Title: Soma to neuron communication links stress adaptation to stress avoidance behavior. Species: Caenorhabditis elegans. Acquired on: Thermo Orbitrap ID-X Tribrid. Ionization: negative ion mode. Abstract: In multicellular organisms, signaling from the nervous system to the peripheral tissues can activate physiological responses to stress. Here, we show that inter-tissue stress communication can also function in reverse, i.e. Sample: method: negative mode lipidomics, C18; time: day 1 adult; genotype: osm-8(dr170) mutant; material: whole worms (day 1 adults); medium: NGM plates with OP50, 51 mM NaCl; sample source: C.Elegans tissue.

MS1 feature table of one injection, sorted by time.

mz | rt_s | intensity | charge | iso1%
416.0215 | 1034 | 6.4e4 | - | -
683.1006 | 1034 | 5.1e4 | - | -
404.2003 | 1034 | 4.0e4 | - | -
717.5670 | 1035 | 1.8e5 | - | -
789.5871 | 1035 | 1.0e5 | - | -
828.5363 | 1035 | 7.1e4 | - | -
577.2861 | 1037 | 3.5e4 | - | -
904.7077 | 1038 | 1.7e5 | - | -
941.6923 | 1038 | 8.1e4 | - | -
501.3065 | 1038 | 4.9e4 | - | -
295.1185 | 1038 | 4.6e4 | - | -
423.3837 | 1038 | 3.8e4 | - | -
814.5856 | 1040 | 1.8e5 | 1 | 57
741.6609 | 1040 | 6.7e4 | - | -
533.2599 | 1040 | 5.4e4 | - | -
510.2186 | 1040 | 4.5e4 | - | -
325.3110 | 1040 | 3.9e4 | - | -
758.6139 | 1041 | 2.3e5 | 1 | 49
768.5909 | 1041 | 1.6e5 | 1 | 50
274.1375 | 1041 | 6.3e4 | - | -
345.1186 | 1041 | 4.3e4 | - | -
441.2490 | 1041 | 4.1e4 | - | -
340.2933 | 1041 | 3.6e4 | - | -
295.1546 | 1041 | 3.5e4 | - | -
469.3529 | 1041 | 3.4e4 | - | -
680.5824 | 1043 | 2.2e5 | - | -
1000.7350 | 1043 | 1.6e5 | 1 | 60
934.6972 | 1043 | 1.6e5 | 1 | 77
854.5879 | 1043 | 1.1e5 | - | -
972.6426 | 1043 | 8.4e4 | - | -
1036.6872 | 1043 | 7.9e4 | - | -
683.5576 | 1043 | 6.7e4 | - | -
413.2539 | 1043 | 6.3e4 | - | -
329.1967 | 1043 | 6.1e4 | - | -
957.6592 | 1043 | 5.1e4 | - | -
473.2741 | 1043 | 5.1e4 | - | -
789.5638 | 1043 | 5.1e4 | - | -
271.0822 | 1043 | 4.9e4 | - | -
507.2444 | 1043 | 4.7e4 | - | -
397.2227 | 1043 | 4.5e4 | - | -
341.2693 | 1043 | 4.4e4 | - | -
473.2014 | 1043 | 4.0e4 | - | -
371.1339 | 1043 | 3.8e4 | - | -
411.3112 | 1043 | 3.8e4 | - | -
455.2643 | 1043 | 3.7e4 | - | -
311.1133 | 1043 | 3.6e4 | - | -
499.2542 | 1043 | 3.5e4 | - | -
824.5774 | 1044 | 2.2e5 | - | -
341.1234 | 1044 | 5.8e4 | - | -
443.1917 | 1044 | 5.4e4 | - | -
531.2443 | 1044 | 4.8e4 | - | -
455.2281 | 1044 | 4.4e4 | - | -
254.2204 | 1044 | 4.3e4 | - | -
559.3119 | 1044 | 4.1e4 | - | -
355.2485 | 1044 | 4.1e4 | - | -
376.1689 | 1044 | 4.0e4 | - | -
369.2277 | 1044 | 3.8e4 | - | -
519.3170 | 1044 | 3.8e4 | - | -
427.2694 | 1044 | 3.5e4 | - | -
471.2232 | 1046 | 5.5e4 | - | -
455.3373 | 1046 | 3.7e4 | - | -
297.2068 | 1047 | 4.9e4 | - | -
667.5511 | 1049 | 1.0e5 | 1 | 43
880.6033 | 1049 | 8.9e4 | - | -
314.0096 | 1049 | 3.9e4 | - | -
757.6216 | 1050 | 2.3e5 | - | -
760.5850 | 1050 | 1.3e5 | - | -
844.6862 | 1050 | 8.7e4 | - | -
682.5255 | 1050 | 4.7e4 | - | -
501.2335 | 1050 | 4.2e4 | - | -
408.1506 | 1050 | 3.6e4 | - | -
770.6058 | 1052 | 2.1e5 | 1 | 50
1003.7285 | 1052 | 5.3e4 | - | -
703.5277 | 1053 | 1.4e5 | - | -
789.5870 | 1053 | 8.4e4 | - | -
731.5789 | 1053 | 3.9e4 | - | -
339.2537 | 1053 | 3.6e4 | - | -
908.5957 | 1055 | 1.2e5 | - | -
807.5858 | 1055 | 9.5e4 | - | -
261.1705 | 1055 | 4.1e4 | - | -
787.6314 | 1056 | 7.8e4 | - | -
787.3759 | 1056 | 7.1e4 | - | -
498.2187 | 1056 | 4.3e4 | - | -
274.1012 | 1056 | 3.6e4 | - | -
485.2748 | 1056 | 3.6e4 | - | -
888.6687 | 1058 | 8.2e4 | - | -
705.5670 | 1058 | 5.2e4 | - | -
988.7355 | 1060 | 1.2e5 | - | -
396.1507 | 1060 | 3.5e4 | - | -
803.5796 | 1061 | 2.3e5 | 1 | 47
868.6031 | 1061 | 1.6e5 | - | -
889.6717 | 1061 | 1.3e5 | - | -
824.6162 | 1063 | 1.5e5 | 1 | 58
838.5928 | 1064 | 1.2e5 | 1 | 50
748.6066 | 1066 | 1.6e5 | - | -
752.6399 | 1066 | 1.5e5 | - | -
375.2383 | 1066 | 4.5e4 | - | -
448.2264 | 1066 | 3.7e4 | - | -
305.2484 | 1066 | 3.5e4 | - | -
750.5854 | 1067 | 1.8e5 | 1 | 59
652.5880 | 1067 | 1.7e5 | - | -
682.5986 | 1067 | 1.4e5 | - | -
782.6499 | 1067 | 1.1e5 | - | -
861.7052 | 1067 | 9.7e4 | - | -
313.0782 | 1067 | 9.0e4 | - | -
712.6090 | 1067 | 6.3e4 | - | -
257.2396 | 1067 | 5.5e4 | - | -
561.3276 | 1067 | 4.1e4 | - | -
447.1865 | 1067 | 3.9e4 | - | -
462.2421 | 1067 | 3.5e4 | - | -
255.0484 | 1069 | 3.9e4 | - | -
727.5719 | 1070 | 1.4e5 | - | -
918.7236 | 1070 | 1.4e5 | - | -
515.3221 | 1070 | 3.8e4 | - | -
413.3268 | 1070 | 3.5e4 | - | -
782.6116 | 1072 | 1.8e5 | - | -
441.3217 | 1072 | 3.8e4 | - | -
868.6033 | 1073 | 1.8e5 | 1 | 46
889.6720 | 1073 | 1.6e5 | - | -
968.7004 | 1073 | 1.3e5 | - | -
826.6756 | 1073 | 1.3e5 | 1 | 58
873.7051 | 1073 | 9.6e4 | 1 | 49
840.6086 | 1073 | 9.5e4 | - | -
950.6065 | 1073 | 5.9e4 | - | -
936.7452 | 1073 | 5.4e4 | - | -
591.3019 | 1073 | 3.7e4 | - | -
369.2280 | 1073 | 3.7e4 | - | -
432.9530 | 1073 | 3.6e4 | - | -
862.6529 | 1075 | 8.7e4 | - | -
985.7187 | 1078 | 7.0e4 | 1 | 59
397.3319 | 1078 | 3.6e4 | - | -
437.4360 | 1079 | 1.8e5 | - | -
654.5786 | 1079 | 1.1e5 | - | -
812.6163 | 1079 | 6.9e4 | - | -
447.1867 | 1079 | 3.8e4 | - | -
1000.7265 | 1081 | 7.8e4 | - | -
858.7018 | 1081 | 7.6e4 | - | -
771.6372 | 1081 | 4.7e4 | - | -
787.3763 | 1082 | 4.4e4 | - | -
438.1977 | 1082 | 3.8e4 | - | -
935.7422 | 1084 | 7.2e4 | - | -
978.7515 | 1085 | 1.2e5 | - | -
436.2266 | 1085 | 3.6e4 | - | -
381.0088 | 1087 | 4.7e4 | - | -
545.2598 | 1087 | 3.9e4 | - | -
389.1446 | 1087 | 3.7e4 | - | -
882.6192 | 1090 | 1.4e5 | - | -
644.5750 | 1090 | 1.2e5 | - | -
736.6455 | 1090 | 8.9e4 | - | -
316.9787 | 1090 | 4.5e4 | - | -
325.2746 | 1090 | 3.6e4 | - | -
901.7169 | 1092 | 2.2e5 | - | -
481.2287 | 1092 | 6.4e4 | - | -
754.6551 | 1092 | 4.8e4 | - | -
952.7356 | 1093 | 1.5e5 | 1 | 53
1028.7668 | 1093 | 1.2e5 | - | -
1004.7604 | 1093 | 8.1e4 | - | -
411.3477 | 1093 | 4.1e4 | - | -
563.2706 | 1093 | 3.8e4 | - | -
698.6302 | 1095 | 1.3e5 | - | -
387.0257 | 1095 | 1.2e5 | - | -
408.1507 | 1095 | 4.5e4 | - | -
491.2126 | 1095 | 4.2e4 | - | -
888.7245 | 1095 | 4.0e4 | - | -
479.2494 | 1095 | 3.9e4 | - | -
302.1325 | 1095 | 3.9e4 | - | -
393.1760 | 1095 | 3.5e4 | - | -
906.8481 | 1096 | 1.8e5 | - | -
917.7313 | 1096 | 1.4e5 | 1 | 89
656.5753 | 1096 | 8.7e4 | - | -
317.9765 | 1096 | 7.7e4 | - | -
739.6205 | 1096 | 7.7e4 | - | -
485.2750 | 1096 | 6.5e4 | - | -
325.3110 | 1096 | 5.8e4 | - | -
498.2186 | 1096 | 5.8e4 | - | -
441.2853 | 1096 | 5.3e4 | - | -
283.0284 | 1096 | 5.2e4 | - | -
353.3059 | 1096 | 5.2e4 | - | -
452.1768 | 1096 | 4.9e4 | - | -
353.1601 | 1096 | 4.7e4 | - | -
455.2646 | 1096 | 4.5e4 | - | -
487.2181 | 1096 | 4.5e4 | - | -
477.1970 | 1096 | 3.9e4 | - | -
305.2485 | 1096 | 3.9e4 | - | -
416.2002 | 1096 | 3.8e4 | - | -
340.2934 | 1096 | 3.7e4 | - | -
508.2028 | 1096 | 3.5e4 | - | -
796.6663 | 1098 | 2.1e5 | 1 | 52
824.6605 | 1098 | 1.4e5 | 1 | 56
726.6245 | 1098 | 1.3e5 | - | -
932.7393 | 1098 | 1.2e5 | - | -
742.6194 | 1098 | 1.1e5 | - | -
453.2337 | 1098 | 6.2e4 | - | -
297.2069 | 1098 | 5.9e4 | - | -
875.6386 | 1098 | 5.8e4 | - | -
416.0215 | 1098 | 5.6e4 | - | -
509.2601 | 1098 | 5.1e4 | - | -
311.1134 | 1098 | 4.8e4 | - | -
523.2759 | 1098 | 4.8e4 | - | -
469.2287 | 1098 | 4.7e4 | - | -
